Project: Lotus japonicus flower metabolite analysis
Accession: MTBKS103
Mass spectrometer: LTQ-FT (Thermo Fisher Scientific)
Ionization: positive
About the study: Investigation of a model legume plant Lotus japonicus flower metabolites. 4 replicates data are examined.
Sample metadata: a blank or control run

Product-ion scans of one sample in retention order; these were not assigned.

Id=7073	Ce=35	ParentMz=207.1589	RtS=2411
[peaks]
ion 151.1419: 999, ion 133.0631: 517, ion 89.0631: 289, ion 145.1519: 287, ion 152.1806: 38
ion 189.1087: 23, ion 101.0647: 22, ion 146.1048: 18, ion 134.1499: 18, ion 107.0970: 16
ion 118.9659: 11

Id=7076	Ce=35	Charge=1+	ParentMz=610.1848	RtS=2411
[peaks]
ion 355.0618: 999, ion 356.0732: 247, ion 267.0178: 216, ion 281.0680: 96, ion 268.0988: 55
ion 221.0838: 47, ion 370.8749: 44, ion 285.0571: 32, ion 591.2303: 27, ion 414.9529: 19
ion 250.9777: 18, ion 576.8398: 18, ion 282.1620: 17, ion 592.3784: 15, ion 265.0857: 15
ion 371.8150: 14, ion 269.0963: 13, ion 489.0004: 10

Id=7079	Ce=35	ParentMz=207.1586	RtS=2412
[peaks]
ion 151.0853: 999, ion 133.1193: 504, ion 145.1779: 293, ion 89.0715: 268, ion 152.1711: 27
ion 101.1160: 25, ion 189.0892: 16, ion 134.1635: 16, ion 163.1759: 12

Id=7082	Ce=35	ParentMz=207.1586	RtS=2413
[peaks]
ion 151.1086: 999, ion 133.0940: 549, ion 145.0777: 346, ion 89.1026: 307, ion 101.0009: 26
ion 134.0812: 21, ion 107.1178: 19, ion 189.1623: 16, ion 146.1720: 16

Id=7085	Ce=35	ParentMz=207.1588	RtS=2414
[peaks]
ion 151.0869: 999, ion 133.1733: 565, ion 145.1489: 324, ion 89.0781: 289, ion 188.9757: 24
ion 101.1409: 22, ion 146.1533: 17, ion 134.1696: 16, ion 163.1708: 14, ion 119.0299: 13

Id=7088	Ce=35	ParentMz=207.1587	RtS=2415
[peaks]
ion 151.0415: 999, ion 133.1656: 528, ion 145.1596: 310, ion 89.0637: 297, ion 152.1128: 31
ion 134.1503: 23, ion 101.0099: 19, ion 146.1313: 18, ion 107.1058: 16, ion 189.0883: 16

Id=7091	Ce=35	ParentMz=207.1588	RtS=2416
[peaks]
ion 133.1403: 999, ion 145.1597: 583, ion 89.0912: 530, ion 188.9608: 33, ion 101.1153: 30
ion 107.1288: 29, ion 163.1333: 21, ion 134.1380: 17, ion 146.0511: 16

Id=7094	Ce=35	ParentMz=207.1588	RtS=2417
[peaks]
ion 151.0585: 999, ion 133.1208: 534, ion 89.1013: 276, ion 134.1596: 17, ion 189.1955: 15
ion 163.0236: 10

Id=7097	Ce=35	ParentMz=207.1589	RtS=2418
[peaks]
ion 151.0806: 999, ion 133.0554: 519, ion 145.0829: 279, ion 89.0690: 271, ion 152.1745: 31
ion 101.0898: 23, ion 189.0286: 19, ion 146.1341: 17, ion 119.1256: 16, ion 134.0441: 14
ion 107.1364: 12

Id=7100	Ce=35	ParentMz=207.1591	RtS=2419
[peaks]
ion 151.0671: 999, ion 133.1639: 512, ion 145.1801: 313, ion 89.0736: 277, ion 152.1707: 35
ion 134.1595: 22, ion 101.1270: 20, ion 107.0638: 18, ion 189.2206: 14, ion 119.0835: 14
ion 146.1709: 13, ion 163.1171: 11

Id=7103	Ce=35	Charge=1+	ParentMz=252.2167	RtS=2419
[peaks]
ion 207.0913: 999, ion 208.1889: 79, ion 209.1954: 19, ion 235.2073: 11

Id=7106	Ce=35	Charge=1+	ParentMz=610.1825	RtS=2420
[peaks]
ion 355.0190: 999, ion 356.0423: 250, ion 267.0421: 232, ion 281.0733: 114, ion 268.0770: 64
ion 221.1666: 51, ion 370.9419: 51, ion 284.8811: 41, ion 415.0364: 28, ion 576.8517: 27
ion 282.0780: 23, ion 250.9630: 21, ion 269.1234: 16, ion 591.0658: 16, ion 372.0043: 15
ion 298.8647: 15, ion 488.9197: 12, ion 592.0601: 11

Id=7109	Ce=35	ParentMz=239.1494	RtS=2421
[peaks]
ion 195.0930: 999, ion 133.1490: 104, ion 193.1038: 33, ion 177.1306: 25

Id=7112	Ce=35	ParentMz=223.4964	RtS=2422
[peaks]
ion 207.1704: 999, ion 182.9936: 17, ion 205.0394: 12

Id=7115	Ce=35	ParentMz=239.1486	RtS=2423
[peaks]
ion 195.0713: 999, ion 133.1052: 128, ion 193.0447: 52, ion 177.1336: 22, ion 221.1587: 11

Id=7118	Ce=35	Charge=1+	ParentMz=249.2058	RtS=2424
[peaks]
ion 173.0280: 999, ion 114.9905: 333, ion 117.1212: 130, ion 174.1530: 80, ion 175.0268: 68
ion 101.0256: 55, ion 230.9858: 35, ion 116.0689: 22, ion 191.1903: 17

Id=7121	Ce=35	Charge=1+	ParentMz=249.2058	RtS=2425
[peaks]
ion 173.0266: 999, ion 114.9957: 320, ion 174.0614: 100, ion 101.0365: 64, ion 175.0073: 64
ion 230.9080: 44, ion 133.0151: 20

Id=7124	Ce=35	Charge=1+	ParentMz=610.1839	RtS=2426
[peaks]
ion 354.9975: 999, ion 266.9888: 255, ion 356.1143: 244, ion 281.1492: 96, ion 221.1327: 58
ion 285.0210: 49, ion 268.0115: 41, ion 371.0874: 40, ion 591.1924: 30, ion 251.1007: 25
ion 576.7672: 22, ion 415.1076: 22, ion 372.2493: 19, ion 282.1287: 17, ion 265.0826: 15
ion 592.1875: 12, ion 489.9474: 12, ion 562.8171: 11

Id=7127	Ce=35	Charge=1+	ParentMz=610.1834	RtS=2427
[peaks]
ion 355.0015: 999, ion 356.1250: 273, ion 267.0452: 254, ion 281.0385: 126, ion 221.1111: 71
ion 268.1036: 59, ion 371.0287: 46, ion 284.9894: 36, ion 282.2009: 29, ion 576.9678: 25
ion 415.0402: 24, ion 591.3947: 23, ion 592.2985: 16, ion 250.9640: 15, ion 265.1607: 14
ion 489.0281: 11, ion 286.0313: 10

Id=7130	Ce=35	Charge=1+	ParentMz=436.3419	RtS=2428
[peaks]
ion 390.9941: 999, ion 392.0422: 212, ion 278.9859: 15, ion 149.1635: 13, ion 260.2719: 12

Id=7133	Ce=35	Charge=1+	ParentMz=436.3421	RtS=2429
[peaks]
ion 390.9573: 999, ion 392.0375: 200, ion 149.0782: 18, ion 279.0051: 10

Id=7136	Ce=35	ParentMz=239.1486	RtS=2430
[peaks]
ion 195.0956: 999, ion 133.1777: 109, ion 193.1510: 45, ion 177.0258: 23, ion 151.1504: 12

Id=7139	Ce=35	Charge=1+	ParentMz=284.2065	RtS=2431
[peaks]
ion 239.1052: 999, ion 240.1150: 118, ion 241.2304: 14

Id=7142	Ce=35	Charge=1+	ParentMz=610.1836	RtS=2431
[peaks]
ion 355.1194: 999, ion 356.1319: 238, ion 267.0382: 233, ion 281.1274: 111, ion 221.1489: 66
ion 268.0563: 58, ion 284.9312: 42, ion 370.8734: 40, ion 282.1475: 32, ion 576.9598: 26
ion 251.0084: 26, ion 591.4377: 25, ion 489.0029: 21, ion 265.0331: 18, ion 268.9962: 17
ion 414.9847: 14, ion 413.3431: 12, ion 222.1099: 12

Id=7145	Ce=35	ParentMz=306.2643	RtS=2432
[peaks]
ion 288.9125: 999, ion 145.0827: 86, ion 216.9038: 64, ion 265.0102: 50, ion 216.0880: 40
ion 263.8167: 31, ion 259.0524: 19, ion 260.9753: 18, ion 287.2976: 17, ion 260.0865: 13

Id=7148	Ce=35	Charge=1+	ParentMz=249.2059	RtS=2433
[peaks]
ion 173.0011: 999, ion 115.0136: 311, ion 117.0516: 116, ion 174.0088: 111, ion 100.9981: 66
ion 175.0386: 60, ion 230.9935: 31, ion 116.0845: 30, ion 132.9784: 16, ion 233.1691: 12

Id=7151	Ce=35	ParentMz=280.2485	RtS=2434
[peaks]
ion 204.8351: 999, ion 149.0556: 336, ion 249.0500: 222, ion 235.1186: 211, ion 201.0627: 208
ion 234.1044: 151, ion 233.0721: 149, ion 205.8612: 102, ion 263.0763: 91, ion 167.0976: 82
ion 265.0872: 65, ion 239.0820: 61, ion 261.0348: 56, ion 236.1348: 51, ion 220.7803: 37
ion 101.0097: 30, ion 206.9818: 28, ion 262.1982: 27

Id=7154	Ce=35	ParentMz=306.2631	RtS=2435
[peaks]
ion 288.8889: 999, ion 144.9823: 100, ion 263.8292: 43, ion 265.0387: 41, ion 287.3581: 36
ion 261.0391: 28, ion 289.8849: 24, ion 260.2075: 22, ion 259.0158: 15

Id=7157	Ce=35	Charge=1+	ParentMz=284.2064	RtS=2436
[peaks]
ion 239.0942: 999, ion 240.0934: 110, ion 241.2084: 10

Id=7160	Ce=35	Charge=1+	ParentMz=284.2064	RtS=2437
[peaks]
ion 239.1339: 999, ion 240.1572: 100

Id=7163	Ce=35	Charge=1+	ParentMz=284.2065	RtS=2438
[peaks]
ion 239.1198: 999, ion 240.1114: 115

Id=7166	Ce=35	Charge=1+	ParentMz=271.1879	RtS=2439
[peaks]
ion 230.9487: 999, ion 227.1524: 288, ion 226.2225: 122, ion 253.0116: 111, ion 225.2031: 102
ion 255.2373: 100, ion 231.9579: 91, ion 254.2143: 89, ion 229.9711: 83, ion 247.9191: 51
ion 229.0603: 41, ion 204.9524: 31, ion 213.1750: 26, ion 197.1557: 25, ion 100.9408: 16
ion 135.1597: 15, ion 239.2516: 10

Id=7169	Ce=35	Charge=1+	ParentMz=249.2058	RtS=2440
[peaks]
ion 173.0645: 999, ion 115.0122: 309, ion 174.0618: 105, ion 175.0165: 85, ion 101.0800: 64
ion 230.9664: 46, ion 116.0918: 31, ion 191.0356: 14, ion 133.1199: 14

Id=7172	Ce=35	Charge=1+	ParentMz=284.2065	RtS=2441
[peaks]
ion 239.0958: 999, ion 240.1430: 90

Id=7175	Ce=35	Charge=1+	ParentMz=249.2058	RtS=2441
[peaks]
ion 173.0385: 999, ion 115.0159: 318, ion 174.1042: 80, ion 175.0475: 65, ion 230.9099: 51
ion 101.0977: 47, ion 133.0913: 19, ion 116.0390: 18, ion 118.1299: 12, ion 135.0009: 10

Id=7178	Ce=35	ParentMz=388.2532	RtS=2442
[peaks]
ion 371.1677: 999, ion 372.2457: 130

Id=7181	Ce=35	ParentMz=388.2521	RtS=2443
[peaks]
ion 371.2141: 999, ion 372.3018: 129

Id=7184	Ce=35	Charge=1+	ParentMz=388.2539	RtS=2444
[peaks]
ion 371.2040: 999, ion 372.2904: 110

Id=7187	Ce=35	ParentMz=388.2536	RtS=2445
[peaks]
ion 371.2069: 999, ion 372.2563: 113

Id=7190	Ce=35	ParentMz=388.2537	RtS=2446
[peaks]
ion 371.1443: 999, ion 372.2692: 124

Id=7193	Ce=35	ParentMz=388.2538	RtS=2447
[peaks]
ion 371.2171: 999, ion 372.2388: 115

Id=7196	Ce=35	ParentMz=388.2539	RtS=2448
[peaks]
ion 371.1640: 999, ion 372.2525: 129

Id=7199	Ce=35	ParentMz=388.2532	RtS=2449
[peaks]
ion 371.1711: 999, ion 372.2701: 136

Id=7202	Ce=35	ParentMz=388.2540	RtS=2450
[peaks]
ion 371.1723: 999, ion 372.2867: 129

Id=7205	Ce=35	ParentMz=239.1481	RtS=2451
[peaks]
ion 195.1166: 999, ion 133.1261: 124, ion 193.0854: 36, ion 177.0354: 27

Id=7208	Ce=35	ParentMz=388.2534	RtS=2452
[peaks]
ion 371.1870: 999, ion 372.2676: 124

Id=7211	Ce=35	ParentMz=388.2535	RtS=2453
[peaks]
ion 371.1545: 999, ion 372.1625: 124

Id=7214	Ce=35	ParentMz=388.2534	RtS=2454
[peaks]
ion 371.2184: 999, ion 372.2633: 130

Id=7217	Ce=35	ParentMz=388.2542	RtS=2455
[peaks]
ion 371.2067: 999, ion 372.2312: 126

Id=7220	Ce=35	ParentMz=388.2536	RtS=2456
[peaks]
ion 371.1925: 999, ion 372.2798: 127

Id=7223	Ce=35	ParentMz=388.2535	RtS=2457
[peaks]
ion 371.1828: 999, ion 372.2493: 117

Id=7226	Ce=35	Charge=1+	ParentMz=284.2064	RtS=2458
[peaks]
ion 239.0931: 999, ion 240.1087: 115, ion 241.1964: 12

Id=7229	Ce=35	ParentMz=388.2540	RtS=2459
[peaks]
ion 371.2093: 999, ion 372.2465: 137

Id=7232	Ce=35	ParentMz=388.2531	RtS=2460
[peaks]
ion 371.2029: 999, ion 372.1725: 113

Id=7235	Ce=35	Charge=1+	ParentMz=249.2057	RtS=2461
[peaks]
ion 173.0260: 999, ion 114.9580: 318, ion 117.0977: 121, ion 174.0946: 97, ion 175.1250: 77
ion 100.9830: 63, ion 230.9265: 45, ion 115.9676: 16, ion 191.1155: 16, ion 133.0705: 16
ion 135.0871: 13

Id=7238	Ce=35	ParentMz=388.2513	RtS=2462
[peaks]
ion 371.1641: 999, ion 372.2354: 120

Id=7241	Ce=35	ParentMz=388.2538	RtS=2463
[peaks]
ion 371.1523: 999, ion 372.2365: 104

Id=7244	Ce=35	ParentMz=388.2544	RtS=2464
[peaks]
ion 371.1683: 999, ion 372.1629: 136

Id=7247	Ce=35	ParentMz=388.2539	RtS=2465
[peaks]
ion 371.1828: 999, ion 372.2276: 136

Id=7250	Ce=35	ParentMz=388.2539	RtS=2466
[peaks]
ion 371.1440: 999, ion 372.2563: 142
